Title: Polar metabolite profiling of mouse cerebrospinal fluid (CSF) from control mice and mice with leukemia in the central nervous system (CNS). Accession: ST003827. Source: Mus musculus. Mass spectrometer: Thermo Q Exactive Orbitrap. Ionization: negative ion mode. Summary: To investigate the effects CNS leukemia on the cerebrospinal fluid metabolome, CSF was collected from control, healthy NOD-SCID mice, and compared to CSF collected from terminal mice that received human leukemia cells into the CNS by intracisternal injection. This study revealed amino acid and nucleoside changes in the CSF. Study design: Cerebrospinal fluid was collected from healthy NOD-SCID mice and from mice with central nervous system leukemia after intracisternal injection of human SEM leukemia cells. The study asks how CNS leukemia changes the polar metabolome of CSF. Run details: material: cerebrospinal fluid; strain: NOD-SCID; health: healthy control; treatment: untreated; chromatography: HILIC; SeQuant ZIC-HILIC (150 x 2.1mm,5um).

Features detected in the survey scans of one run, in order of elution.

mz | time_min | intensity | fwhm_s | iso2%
117.019 | 15.49 | 2.5e6 | 93 | -
378.989 | 15.57 | 1.7e6 | 18 | -
411.999 | 15.63 | 1.2e6 | 13 | 2
381.971 | 15.63 | 8.0e5 | 26 | -
137.036 | 15.68 | 5.4e5 | 23 | -
88.004 | 15.79 | 1.7e6 | 16 | -
101.024 | 15.79 | 1.3e6 | 47 | -
98.967 | 15.82 | 1.2e6 | 34 | -
120.067 | 15.84 | 3.8e6 | 34 | -
444.948 | 15.84 | 2.1e6 | 22 | -
231.992 | 15.84 | 1.8e6 | 18 | -
237.125 | 15.84 | 6.0e5 | 269 | -
245.954 | 15.84 | 5.5e5 | 21 | -
184.992 | 15.87 | 4.6e6 | 20 | -
142.005 | 15.87 | 1.1e6 | 18 | -
242.978 | 15.92 | 2.3e6 | 11 | -
91.040 | 16.03 | 1.9e6 | 32 | -
88.004 | 16.03 | 1.5e6 | 16 | -
214.984 | 16.09 | 7.5e5 | 13 | -
137.036 | 16.09 | 5.0e5 | 24 | -
80.965 | 16.14 | 1.2e6 | 63 | -
241.036 | 16.17 | 5.0e5 | 43 | -
75.009 | 16.22 | 1.9e6 | 10 | -
145.014 | 16.25 | 5.4e6 | 29 | -
396.961 | 16.25 | 1.2e6 | 3 | -
362.994 | 16.25 | 8.2e5 | 13 | -
137.036 | 16.25 | 5.5e5 | 5 | -
363.978 | 16.25 | 5.3e5 | 20 | -
91.040 | 16.30 | 1.8e6 | 18 | -
166.055 | 16.36 | 6.2e5 | 292 | -
96.977 | 16.36 | 4.9e5 | 182 | -
106.996 | 16.39 | 3.3e6 | 28 | -
75.009 | 16.39 | 2.0e6 | 7 | -
172.958 | 16.39 | 1.4e6 | 172 | -
137.036 | 16.39 | 4.8e5 | 24 | -
115.004 | 16.41 | 6.5e5 | 33 | -
201.982 | 16.44 | 6.8e5 | 23 | -
120.067 | 16.47 | 3.6e6 | 16 | -
127.004 | 16.52 | 1.0e6 | 10 | -
91.040 | 16.57 | 1.9e6 | 36 | -
